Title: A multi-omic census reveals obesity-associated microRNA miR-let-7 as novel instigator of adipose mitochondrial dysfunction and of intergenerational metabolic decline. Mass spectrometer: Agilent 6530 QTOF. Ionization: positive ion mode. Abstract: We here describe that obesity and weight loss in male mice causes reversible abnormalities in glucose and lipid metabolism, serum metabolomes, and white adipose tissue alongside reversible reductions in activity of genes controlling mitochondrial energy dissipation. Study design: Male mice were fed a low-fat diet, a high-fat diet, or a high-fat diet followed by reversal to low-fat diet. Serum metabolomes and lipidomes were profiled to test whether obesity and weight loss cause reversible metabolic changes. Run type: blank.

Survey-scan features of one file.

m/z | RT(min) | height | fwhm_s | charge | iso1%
535.156 | 8.30 | 1.1e3 | 2 | - | -
149.128 | 8.30 | 2.4e3 | 6 | - | -
194.121 | 8.30 | 1.8e3 | 3 | - | -
475.135 | 8.30 | 1.2e3 | 1 | - | -
387.132 | 8.30 | 8.8e2 | 4 | - | -
158.153 | 8.30 | 8.5e2 | 3 | - | -
174.937 | 8.30 | 8.1e2 | 8 | - | -
339.159 | 8.31 | 2.0e3 | 2 | - | -
178.123 | 8.31 | 1.7e3 | 4 | - | -
480.234 | 8.31 | 8.9e2 | 3 | - | -
766.525 | 8.31 | 7.9e2 | 4 | - | -
421.222 | 8.32 | 2.9e3 | 1 | - | -
336.310 | 8.32 | 1.4e3 | 2 | - | -
711.099 | 8.32 | 1.4e3 | 2 | 1 | 27
145.111 | 8.32 | 8.9e2 | 3 | - | -
1013.664 | 8.32 | 8.7e2 | 8 | - | -
147.079 | 8.32 | 7.9e2 | 2 | - | -
861.604 | 8.32 | 7.3e2 | 2 | - | -
273.168 | 8.32 | 3.1e3 | 4 | - | -
507.137 | 8.32 | 3.0e3 | 2 | 1 | 26
575.121 | 8.32 | 2.2e3 | 4 | - | -
643.112 | 8.32 | 1.6e3 | 2 | - | -
118.122 | 8.32 | 1.3e3 | 3 | - | -
779.087 | 8.32 | 1.1e3 | 2 | - | -
150.114 | 8.32 | 1.0e3 | 5 | - | -
460.293 | 8.32 | 9.2e2 | 4 | - | -
172.097 | 8.32 | 8.8e2 | 5 | - | -
847.073 | 8.32 | 7.7e2 | 3 | - | -
90.935 | 8.32 | 7.6e2 | 3 | - | -
915.060 | 8.32 | 7.6e2 | 2 | - | -
102.209 | 8.32 | 7.3e2 | 3 | - | -
434.199 | 8.33 | 2.3e3 | 2 | 1 | 32
272.265 | 8.33 | 1.7e3 | 3 | - | -
380.337 | 8.33 | 1.4e3 | 1 | - | -
106.086 | 8.33 | 1.0e3 | 4 | - | -
147.111 | 8.33 | 8.9e2 | 5 | - | -
990.778 | 8.33 | 8.4e2 | 5 | - | -
356.352 | 8.33 | 2.0e3 | 2 | - | -
200.237 | 8.33 | 2.0e3 | 1 | - | -
290.269 | 8.33 | 1.5e3 | 2 | - | -
310.913 | 8.33 | 1.1e3 | 4 | - | -
327.193 | 8.33 | 8.0e2 | 5 | - | -
186.221 | 8.33 | 7.6e2 | 3 | - | -
999.692 | 8.33 | 7.3e2 | 4 | - | -
230.250 | 8.34 | 2.6e3 | 2 | - | -
332.331 | 8.34 | 2.5e3 | 2 | - | -
478.323 | 8.34 | 1.8e3 | 2 | 1 | 51
309.225 | 8.34 | 1.3e3 | 4 | - | -
402.358 | 8.34 | 1.2e3 | 2 | - | -
333.330 | 8.34 | 1.0e3 | 2 | - | -
362.335 | 8.34 | 8.6e2 | 1 | - | -
300.290 | 8.34 | 7.3e2 | 3 | - | -
331.210 | 8.34 | 2.4e3 | 4 | - | -
455.297 | 8.34 | 1.3e3 | 5 | - | -
667.477 | 8.34 | 8.0e2 | 4 | - | -
114.068 | 8.35 | 2.4e3 | 37 | - | -
195.125 | 8.35 | 8.0e2 | 4 | - | -
471.265 | 8.35 | 7.9e2 | 3 | - | -
459.277 | 8.35 | 9.3e2 | 2 | - | -
473.264 | 8.35 | 7.7e2 | 5 | - | -
118.086 | 8.36 | 1.9e3 | 4 | - | -
149.123 | 8.36 | 1.1e3 | 2 | - | -
227.957 | 8.36 | 8.4e2 | 5 | - | -
722.507 | 8.37 | 1.1e3 | 6 | - | -
448.350 | 8.37 | 1.0e3 | 3 | - | -
430.387 | 8.37 | 2.1e3 | 2 | - | -
335.222 | 8.37 | 1.4e3 | 6 | - | -
140.069 | 8.37 | 1.2e3 | 4 | - | -
392.290 | 8.37 | 7.6e2 | 3 | - | -
312.362 | 8.38 | 1.9e3 | 2 | - | -
894.486 | 8.38 | 1.7e3 | 13 | 1 | 55
645.466 | 8.38 | 1.2e3 | 9 | - | -
128.150 | 8.38 | 7.9e2 | 4 | - | -
992.744 | 8.38 | 1.0e3 | 14 | 1 | 57
136.058 | 8.38 | 9.4e2 | 4 | - | -
900.452 | 8.39 | 8.9e2 | 6 | - | -
471.272 | 8.39 | 8.5e2 | 2 | - | -
438.377 | 8.39 | 7.9e2 | 6 | - | -
458.282 | 8.39 | 2.2e3 | 35 | - | -
294.180 | 8.39 | 1.2e3 | 6 | - | -
350.327 | 8.39 | 9.4e2 | 5 | - | -
468.404 | 8.39 | 9.2e2 | 3 | - | -
438.382 | 8.39 | 8.0e2 | 3 | - | -
634.448 | 8.39 | 7.7e2 | 7 | - | -
426.318 | 8.40 | 1.2e3 | 8 | - | -
703.471 | 8.40 | 7.9e2 | 3 | - | -
418.305 | 8.40 | 7.8e2 | 6 | - | -
766.536 | 8.40 | 7.3e2 | 3 | - | -
195.122 | 8.40 | 1.0e3 | 5 | - | -
136.055 | 8.40 | 7.7e2 | 1 | - | -
446.892 | 8.40 | 7.6e2 | 3 | - | -
388.393 | 8.41 | 2.9e3 | 2 | 1 | 33
601.438 | 8.41 | 1.1e3 | 5 | 2 | 64
482.401 | 8.41 | 9.9e2 | 4 | - | -
443.307 | 8.41 | 1.8e3 | 23 | - | -
171.070 | 8.41 | 7.4e2 | 7 | - | -
623.947 | 8.42 | 8.5e2 | 4 | - | -
270.977 | 8.42 | 8.4e2 | 7 | - | -
983.713 | 8.42 | 7.7e2 | 10 | - | -
57.071 | 8.43 | 1.6e3 | 20 | - | -
435.330 | 8.43 | 1.4e3 | 7 | - | -
392.287 | 8.43 | 9.5e2 | 2 | - | -
298.347 | 8.43 | 8.6e2 | 2 | - | -
505.396 | 8.43 | 7.8e2 | 3 | - | -
915.414 | 8.43 | 7.8e2 | 26 | - | -
106.954 | 8.43 | 7.5e2 | 3 | - | -
447.347 | 8.43 | 3.4e3 | 13 | - | -
263.077 | 8.43 | 2.7e3 | 4 | - | -
944.995 | 8.43 | 1.9e3 | 21 | - | -
716.124 | 8.43 | 1.3e3 | 4 | - | -
261.134 | 8.43 | 1.1e3 | 8 | - | -
459.280 | 8.43 | 8.7e2 | 3 | - | -
501.167 | 8.43 | 8.6e2 | 3 | - | -
645.969 | 8.43 | 7.7e2 | 4 | - | -
485.188 | 8.44 | 1.4e3 | 5 | - | -
352.337 | 8.44 | 1.3e3 | 5 | - | -
273.165 | 8.44 | 1.0e3 | 4 | - | -
360.345 | 8.44 | 8.7e2 | 3 | - | -
623.459 | 8.45 | 1.1e3 | 4 | 2 | 59
434.202 | 8.45 | 8.3e2 | 3 | - | -
422.327 | 8.45 | 2.6e3 | 12 | - | -
391.285 | 8.45 | 2.5e3 | 26 | - | -
473.271 | 8.45 | 1.2e3 | 12 | - | -
100.186 | 8.45 | 1.0e3 | 7 | - | -
159.023 | 8.45 | 9.4e2 | 5 | - | -
719.450 | 8.45 | 8.8e2 | 2 | - | -
136.054 | 8.45 | 8.0e2 | 3 | - | -
407.203 | 8.45 | 8.0e2 | 2 | - | -
557.420 | 8.45 | 7.4e2 | 1 | - | -
242.926 | 8.46 | 1.2e3 | 15 | - | -
722.499 | 8.46 | 1.1e3 | 2 | - | -
998.697 | 8.46 | 8.0e2 | 14 | - | -
455.295 | 8.46 | 2.2e3 | 7 | - | -
861.613 | 8.46 | 1.2e3 | 12 | - | -
377.235 | 8.46 | 1.1e3 | 2 | - | -
450.322 | 8.46 | 9.4e2 | 8 | - | -
810.555 | 8.46 | 8.2e2 | 8 | - | -
459.280 | 8.46 | 7.6e2 | 5 | - | -
417.299 | 8.47 | 2.9e3 | 34 | - | -
579.423 | 8.47 | 1.3e3 | 8 | - | -
399.210 | 8.47 | 8.4e2 | 3 | - | -
147.078 | 8.48 | 1.3e3 | 9 | - | -
601.446 | 8.48 | 1.2e3 | 8 | - | -
481.241 | 8.48 | 8.3e2 | 6 | - | -
999.694 | 8.48 | 7.3e2 | 21 | - | -
294.177 | 8.48 | 1.4e3 | 3 | - | -
276.169 | 8.49 | 2.1e3 | 38 | - | -
579.933 | 8.49 | 8.3e2 | 4 | - | -
383.208 | 8.49 | 8.4e2 | 7 | - | -
663.453 | 8.50 | 8.5e2 | 12 | - | -
722.504 | 8.50 | 1.1e3 | 3 | - | -
124.088 | 8.50 | 8.7e2 | 10 | - | -
64.105 | 8.50 | 7.9e2 | 4 | - | -
393.297 | 8.51 | 9.4e2 | 15 | - | -
468.427 | 8.51 | 8.7e2 | 1 | - | -
136.059 | 8.51 | 8.5e2 | 3 | - | -
305.169 | 8.51 | 7.6e2 | 6 | - | -
150.027 | 8.52 | 1.8e3 | 41 | - | -
100.183 | 8.52 | 1.0e3 | 2 | - | -
410.472 | 8.52 | 8.7e2 | 3 | - | -
435.335 | 8.53 | 1.7e3 | 38 | - | -
407.206 | 8.53 | 1.1e3 | 8 | - | -
360.344 | 8.53 | 7.4e2 | 2 | - | -
703.470 | 8.53 | 8.3e2 | 2 | - | -
261.131 | 8.54 | 1.5e3 | 4 | - | -
448.346 | 8.54 | 1.2e3 | 4 | - | -
195.126 | 8.54 | 1.0e3 | 4 | - | -
664.447 | 8.54 | 7.9e2 | 4 | - | -
998.705 | 8.54 | 7.5e2 | 3 | - | -
271.186 | 8.54 | 2.4e3 | 3 | - | -
249.207 | 8.54 | 2.4e3 | 4 | - | -
557.414 | 8.54 | 1.4e3 | 9 | - | -
446.889 | 8.54 | 8.4e2 | 9 | - | -
135.001 | 8.54 | 8.2e2 | 3 | - | -
810.564 | 8.54 | 7.8e2 | 4 | - | -
263.077 | 8.55 | 1.7e3 | 22 | - | -
294.937 | 8.55 | 1.5e3 | 4 | - | -
284.329 | 8.55 | 9.1e2 | 10 | - | -
426.313 | 8.55 | 8.5e2 | 2 | - | -
1013.670 | 8.55 | 8.3e2 | 18 | - | -
229.272 | 8.56 | 1.2e3 | 30 | - | -
159.026 | 8.56 | 9.5e2 | 6 | - | -
167.037 | 8.56 | 9.2e2 | 4 | - | -
64.103 | 8.56 | 8.1e2 | 7 | - | -
116.108 | 8.56 | 7.6e2 | 2 | - | -
294.179 | 8.56 | 1.3e3 | 18 | - | -
900.436 | 8.56 | 8.0e2 | 4 | 1 | 63
974.805 | 8.56 | 7.6e2 | 18 | - | -
471.268 | 8.57 | 1.1e3 | 7 | - | -
273.166 | 8.57 | 1.0e3 | 10 | - | -
861.620 | 8.57 | 1.0e3 | 11 | - | -
118.123 | 8.57 | 7.4e2 | 10 | - | -
579.420 | 8.58 | 1.2e3 | 3 | - | -
481.236 | 8.58 | 9.8e2 | 4 | - | -
270.977 | 8.58 | 8.4e2 | 22 | - | -
147.078 | 8.59 | 1.3e3 | 9 | - | -
459.278 | 8.59 | 8.7e2 | 4 | - | -
557.914 | 8.60 | 9.8e2 | 4 | - | -
363.211 | 8.60 | 9.3e2 | 4 | - | -
273.169 | 8.60 | 9.1e2 | 5 | - | -
298.347 | 8.60 | 8.6e2 | 11 | - | -
426.312 | 8.61 | 1.2e3 | 4 | - | -
360.341 | 8.61 | 1.1e3 | 5 | - | -
332.326 | 8.61 | 8.8e2 | 11 | - | -
136.059 | 8.61 | 8.5e2 | 4 | - | -
135.003 | 8.61 | 8.2e2 | 7 | - | -
239.151 | 8.61 | 1.0e3 | 13 | - | -
426.306 | 8.61 | 8.8e2 | 4 | - | -
450.322 | 8.62 | 8.7e2 | 7 | - | -
131.164 | 8.62 | 7.9e2 | 2 | - | -
329.214 | 8.62 | 8.3e2 | 2 | - | -
501.163 | 8.63 | 1.0e3 | 8 | - | -
167.033 | 8.63 | 1.0e3 | 21 | - | -
513.388 | 8.63 | 8.3e2 | 10 | 2 | 55
634.452 | 8.63 | 8.0e2 | 13 | - | -
455.300 | 8.64 | 2.4e3 | 10 | - | -
425.362 | 8.64 | 7.9e2 | 4 | - | -
147.983 | 8.64 | 1.7e3 | 63 | - | -
448.351 | 8.64 | 1.3e3 | 16 | - | -
365.277 | 8.64 | 8.9e2 | 4 | - | -
456.312 | 8.64 | 8.3e2 | 3 | - | -
485.193 | 8.65 | 1.7e3 | 18 | - | -
178.123 | 8.65 | 1.1e3 | 11 | - | -
341.356 | 8.65 | 9.1e2 | 2 | - | -
722.509 | 8.65 | 1.2e3 | 8 | - | -
326.522 | 8.65 | 8.9e2 | 4 | - | -
239.152 | 8.65 | 8.5e2 | 3 | - | -
406.298 | 8.65 | 8.2e2 | 13 | - | -
343.299 | 8.65 | 7.8e2 | 6 | - | -
195.124 | 8.66 | 1.4e3 | 14 | - | -
678.476 | 8.66 | 1.2e3 | 16 | - | -
422.325 | 8.67 | 2.5e3 | 20 | - | -
766.530 | 8.67 | 1.3e3 | 34 | - | -
426.318 | 8.67 | 1.3e3 | 4 | - | -
143.961 | 8.67 | 8.1e2 | 4 | - | -
331.208 | 8.67 | 1.1e3 | 40 | - | -
770.857 | 8.67 | 1.0e3 | 7 | - | -
273.170 | 8.68 | 9.8e2 | 2 | - | -
434.201 | 8.68 | 7.6e2 | 4 | - | -
471.262 | 8.68 | 7.2e2 | 2 | - | -
481.241 | 8.69 | 8.7e2 | 7 | - | -
364.343 | 8.69 | 7.7e2 | 2 | - | -
964.746 | 8.69 | 7.5e2 | 6 | - | -
124.086 | 8.69 | 1.2e3 | 11 | - | -
408.366 | 8.69 | 1.1e3 | 8 | - | -
393.297 | 8.69 | 8.6e2 | 7 | - | -
367.228 | 8.69 | 8.2e2 | 2 | - | -
361.224 | 8.70 | 1.1e3 | 5 | - | -
770.850 | 8.70 | 1.1e3 | 28 | - | -
298.344 | 8.70 | 8.1e2 | 8 | - | -
473.281 | 8.70 | 7.7e2 | 3 | - | -
1013.677 | 8.70 | 7.4e2 | 12 | - | -
455.305 | 8.71 | 2.4e3 | 9 | 1 | 44
383.204 | 8.71 | 2.1e3 | 6 | - | -
407.207 | 8.71 | 9.2e2 | 12 | - | -
215.128 | 8.71 | 7.3e2 | 3 | - | -
438.502 | 8.71 | 1.3e3 | 4 | - | -
452.392 | 8.71 | 1.2e3 | 4 | - | -
159.025 | 8.71 | 1.1e3 | 7 | - | -
810.561 | 8.72 | 1.0e3 | 11 | - | -
122.092 | 8.72 | 2.2e3 | 10 | - | -
271.150 | 8.72 | 8.5e2 | 3 | - | -
861.629 | 8.73 | 8.5e2 | 2 | - | -
459.276 | 8.73 | 7.7e2 | 2 | - | -
102.210 | 8.73 | 7.7e2 | 16 | - | -
360.339 | 8.73 | 1.2e3 | 9 | - | -
136.053 | 8.73 | 1.1e3 | 6 | - | -
158.157 | 8.74 | 1.1e3 | 5 | - | -
229.276 | 8.74 | 8.8e2 | 3 | - | -
143.956 | 8.74 | 8.7e2 | 2 | - | -
663.448 | 8.74 | 8.0e2 | 14 | - | -
634.453 | 8.75 | 8.9e2 | 15 | - | -
983.719 | 8.75 | 7.8e2 | 15 | - | -
257.301 | 8.76 | 1.2e3 | 4 | - | -
271.153 | 8.76 | 7.8e2 | 9 | - | -
418.302 | 8.76 | 8.3e2 | 3 | - | -
243.131 | 8.76 | 8.1e2 | 4 | - | -
242.926 | 8.77 | 1.3e3 | 12 | - | -
328.383 | 8.77 | 7.7e2 | 5 | - | -
294.184 | 8.77 | 9.7e2 | 3 | - | -
326.520 | 8.77 | 9.6e2 | 6 | - | -
342.372 | 8.78 | 2.2e3 | 53 | - | -
227.125 | 8.78 | 2.0e3 | 6 | - | -
182.191 | 8.78 | 1.5e3 | 27 | - | -
426.315 | 8.78 | 1.3e3 | 3 | - | -
145.079 | 8.79 | 3.0e3 | 9 | - | -
496.418 | 8.79 | 1.1e3 | 10 | - | -
899.447 | 8.79 | 1.0e3 | 4 | - | -
144.034 | 8.79 | 9.3e2 | 2 | - | -
184.986 | 8.80 | 2.1e3 | 22 | - | -
200.237 | 8.80 | 9.4e2 | 13 | - | -
360.342 | 8.80 | 7.9e2 | 3 | - | -
131.162 | 8.80 | 7.7e2 | 12 | - | -
349.236 | 8.80 | 1.4e3 | 8 | - | -
158.154 | 8.80 | 1.2e3 | 38 | - | -
408.369 | 8.80 | 1.2e3 | 3 | - | -
760.578 | 8.80 | 8.2e2 | 3 | - | -
116.107 | 8.80 | 7.5e2 | 7 | - | -
284.328 | 8.81 | 8.8e2 | 13 | - | -
239.147 | 8.81 | 8.7e2 | 10 | - | -
149.122 | 8.81 | 8.2e2 | 10 | - | -
722.503 | 8.81 | 1.2e3 | 15 | - | -
716.546 | 8.81 | 1.1e3 | 2 | - | -
944.990 | 8.81 | 1.1e3 | 8 | - | -
452.394 | 8.81 | 1.0e3 | 7 | - | -
899.435 | 8.81 | 1.0e3 | 6 | - | -
480.235 | 8.82 | 2.3e3 | 55 | - | -
147.078 | 8.82 | 1.3e3 | 23 | - | -
261.135 | 8.82 | 1.3e3 | 3 | - | -
678.471 | 8.82 | 1.0e3 | 2 | - | -
407.208 | 8.82 | 9.4e2 | 2 | - | -
459.277 | 8.82 | 7.9e2 | 6 | - | -
102.080 | 8.82 | 7.6e2 | 2 | - | -
100.184 | 8.82 | 1.2e3 | 8 | - | -
298.347 | 8.82 | 1.1e3 | 5 | - | -
122.090 | 8.83 | 1.9e3 | 2 | - | -
273.170 | 8.83 | 1.1e3 | 12 | - | -
135.003 | 8.83 | 8.1e2 | 12 | - | -
482.213 | 8.83 | 8.1e2 | 2 | - | -
186.984 | 8.83 | 7.7e2 | 3 | - | -
456.311 | 8.83 | 8.2e2 | 4 | - | -
481.240 | 8.83 | 7.7e2 | 2 | - | -
393.295 | 8.83 | 7.3e2 | 9 | - | -
405.299 | 8.84 | 2.2e3 | 29 | - | -
274.271 | 8.84 | 1.1e3 | 2 | - | -
663.450 | 8.84 | 8.1e2 | 6 | - | -
832.634 | 8.84 | 7.3e2 | 4 | - | -
403.232 | 8.85 | 1.7e3 | 5 | - | -
923.007 | 8.85 | 1.5e3 | 5 | - | -
452.519 | 8.85 | 1.3e3 | 4 | - | -
195.126 | 8.85 | 1.3e3 | 7 | - | -
723.508 | 8.85 | 7.8e2 | 3 | - | -
182.192 | 8.86 | 1.2e3 | 2 | - | -
136.057 | 8.86 | 9.0e2 | 4 | - | -
392.281 | 8.86 | 7.3e2 | 5 | - | -
360.344 | 8.86 | 1.0e3 | 3 | - | -
448.349 | 8.86 | 1.0e3 | 5 | - | -
679.473 | 8.86 | 7.3e2 | 6 | - | -
628.498 | 8.87 | 1.9e3 | 4 | 1 | 29
944.999 | 8.87 | 1.2e3 | 16 | - | -
501.165 | 8.87 | 1.0e3 | 13 | - | -
332.328 | 8.87 | 9.9e2 | 2 | - | -
407.204 | 8.87 | 9.1e2 | 3 | - | -
425.214 | 8.87 | 2.1e3 | 5 | - | -
678.478 | 8.88 | 1.2e3 | 12 | - | -
406.303 | 8.88 | 1.1e3 | 9 | - | -
178.121 | 8.88 | 9.7e2 | 8 | - | -
144.035 | 8.88 | 9.0e2 | 17 | - | -
722.501 | 8.88 | 1.3e3 | 4 | - | -
298.346 | 8.88 | 1.0e3 | 17 | - | -
227.126 | 8.89 | 2.4e3 | 17 | - | -
584.469 | 8.89 | 2.3e3 | 4 | - | -
274.275 | 8.89 | 8.6e2 | 9 | - | -
167.035 | 8.89 | 8.0e2 | 9 | - | -
64.103 | 8.89 | 7.5e2 | 9 | - | -
498.901 | 8.89 | 2.2e3 | 40 | - | -
443.305 | 8.89 | 1.9e3 | 24 | - | -
341.357 | 8.89 | 1.1e3 | 5 | - | -
998.697 | 8.89 | 1.0e3 | 13 | - | -
425.355 | 8.89 | 9.7e2 | 10 | - | -
838.830 | 8.89 | 8.2e2 | 2 | - | -
455.306 | 8.90 | 2.8e3 | 18 | - | -
584.474 | 8.90 | 2.4e3 | 4 | 1 | 29
100.156 | 8.90 | 2.4e3 | 34 | - | -
1013.670 | 8.90 | 1.3e3 | 13 | - | -
861.610 | 8.90 | 1.2e3 | 9 | - | -
992.737 | 8.90 | 7.9e2 | 6 | - | -
173.079 | 8.90 | 7.7e2 | 2 | - | -
589.422 | 8.90 | 7.3e2 | 3 | - | -
136.052 | 8.91 | 1.1e3 | 3 | - | -
116.107 | 8.91 | 7.4e2 | 6 | - | -
1042.780 | 8.91 | 7.2e2 | 3 | - | -
482.221 | 8.91 | 8.8e2 | 5 | - | -
481.234 | 8.91 | 8.2e2 | 3 | - | -
485.191 | 8.92 | 2.1e3 | 35 | - | -
722.509 | 8.92 | 1.2e3 | 2 | - | -
294.181 | 8.92 | 1.2e3 | 13 | - | -
261.137 | 8.92 | 1.2e3 | 3 | - | -
873.614 | 8.92 | 9.2e2 | 8 | - | -
360.340 | 8.92 | 8.8e2 | 2 | - | -
481.245 | 8.92 | 7.9e2 | 8 | - | -
459.286 | 8.92 | 7.6e2 | 3 | - | -
378.899 | 8.92 | 7.3e2 | 11 | - | -
217.105 | 8.92 | 2.2e3 | 38 | - | -
997.693 | 8.92 | 1.4e3 | 78 | - | -
1014.671 | 8.92 | 1.1e3 | 4 | - | -
590.425 | 8.92 | 7.8e2 | 12 | - | -
540.446 | 8.93 | 2.5e3 | 3 | 1 | 39
435.340 | 8.93 | 1.2e3 | 4 | - | -
501.376 | 8.93 | 1.7e3 | 3 | 1 | 47
147.111 | 8.93 | 8.0e2 | 14 | - | -
496.421 | 8.94 | 2.9e3 | 4 | 1 | 28
405.299 | 8.94 | 2.1e3 | 28 | - | -
195.124 | 8.94 | 1.3e3 | 10 | - | -
407.201 | 8.94 | 8.0e2 | 4 | - | -
452.394 | 8.94 | 3.0e3 | 4 | 1 | 33
413.322 | 8.94 | 3.0e3 | 2 | 1 | 28
408.367 | 8.94 | 2.8e3 | 4 | 1 | 29
369.297 | 8.94 | 2.6e3 | 3 | - | -
391.285 | 8.94 | 2.2e3 | 23 | - | -
